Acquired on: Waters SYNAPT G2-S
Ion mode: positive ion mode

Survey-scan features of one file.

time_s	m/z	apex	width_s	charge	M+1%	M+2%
824	192.920	4.7e2	12	-	-	-
824	100.933	3.5e2	47	-	-	-
824	173.930	3.2e2	28	-	-	-
824	213.889	2.7e2	43	-	-	-
824	112.978	2.2e2	28	-	-	-
829	142.967	2.1e3	39	-	-	-
829	131.951	1.5e3	23	-	-	-
829	114.972	1.5e3	60	-	-	-
829	250.899	1.5e3	55	-	-	-
829	172.977	1.4e3	28	-	-	-
829	192.949	1.4e3	55	-	-	-
829	181.933	1.2e3	51	-	-	-
829	262.857	1.1e3	36	-	-	-
829	201.887	1.1e3	23	-	-	-
829	307.860	1.1e3	34	1	22	-
829	247.892	9.0e2	55	-	-	-
829	309.938	6.5e2	20	-	-	-
829	303.883	5.8e2	20	-	-	-
829	201.956	5.7e2	28	-	-	-
829	149.907	5.6e2	36	-	-	-
829	219.898	5.6e2	47	-	-	-
829	258.886	4.8e2	44	-	-	-
829	150.915	4.6e2	31	-	-	-
829	139.964	4.4e2	28	-	-	-
829	367.827	3.8e2	20	-	-	-
829	250.955	3.6e2	36	-	-	-
829	158.003	3.3e2	55	-	-	-
829	396.792	2.6e2	44	-	-	-
829	156.967	2.4e2	21	-	-	-
829	329.847	2.4e2	32	-	-	-
832	179.917	1.0e3	59	-	-	-
832	213.923	6.3e2	36	-	-	-
832	227.884	5.9e2	52	-	-	-
832	188.937	5.6e2	39	-	-	-
832	193.930	5.4e2	39	-	-	-
832	172.862	4.3e2	36	-	-	-
832	192.931	4.2e2	42	-	-	-
832	322.888	4.1e2	21	-	-	-
832	218.867	3.9e2	34	-	-	-
832	140.970	2.5e2	24	-	-	-
832	260.861	2.1e2	39	-	-	-
837	276.883	4.8e2	36	-	-	-
837	220.114	4.0e2	52	-	-	-
837	157.962	3.5e2	13	-	-	-
837	337.860	2.4e2	39	-	-	-
840	210.930	4.1e2	40	-	-	-
840	325.869	3.0e2	55	-	-	-
840	195.088	2.6e2	31	-	-	-
840	168.921	2.5e2	32	-	-	-
840	153.067	2.4e2	47	-	-	-
840	207.933	1.9e2	23	-	-	-
845	392.815	3.8e2	55	-	-	-
845	243.899	2.9e2	36	-	-	-
845	135.945	2.2e2	31	-	-	-
845	194.937	2.0e2	36	-	-	-
845	206.948	1.8e2	44	-	-	-
845	238.931	1.7e2	36	-	-	-
845	224.947	1.0e2	28	-	-	-
848	286.920	7.9e2	39	-	-	-
848	275.887	6.1e2	40	-	-	-
848	301.075	4.1e2	40	-	-	-
848	285.882	3.8e2	11	-	-	-
848	247.884	3.0e2	28	-	-	-
848	192.938	2.8e2	32	-	-	-
848	270.891	1.9e2	36	-	-	-
848	402.808	1.7e2	23	-	-	-
848	177.948	1.5e2	36	-	-	-
848	156.959	1.3e2	36	-	-	-
852	193.917	6.0e2	59	-	-	-
852	275.891	5.1e2	44	-	-	-
852	106.992	2.2e2	55	-	-	-
852	251.906	2.1e2	19	-	-	-
852	136.922	1.8e2	47	-	-	-
852	412.761	1.7e2	24	-	-	-
852	239.956	1.1e2	36	-	-	-
856	287.915	3.8e2	55	-	-	-
856	210.939	3.6e2	28	-	-	-
856	266.914	2.9e2	44	-	-	-
856	273.891	2.4e2	28	-	-	-
856	317.854	2.0e2	32	-	-	-
856	297.874	1.9e2	44	-	-	-
856	145.978	1.3e2	50	-	-	-
856	234.921	1.1e2	36	-	-	-
860	307.860	6.6e2	31	-	-	-
860	238.935	2.6e2	19	-	-	-
860	193.940	2.0e2	31	-	-	-
860	126.989	1.5e2	31	-	-	-
864	191.933	5.2e2	44	-	-	-
864	385.839	3.5e2	47	-	-	-
864	303.884	2.6e2	27	-	-	-
864	290.860	2.3e2	19	-	-	-
864	276.886	1.8e2	31	-	-	-
864	195.929	1.1e2	28	-	-	-
868	220.110	2.0e2	39	-	-	-
868	285.885	1.6e2	27	-	-	-
868	221.162	1.4e2	24	-	-	-
868	261.131	1.1e2	27	-	-	-
876	130.977	3.1e2	47	-	-	-
876	246.909	1.8e2	31	-	-	-
876	327.908	1.7e2	39	-	-	-
876	282.901	1.3e2	27	-	-	-
879	171.150	5.1e2	67	-	-	-
879	341.032	1.4e2	32	-	-	-
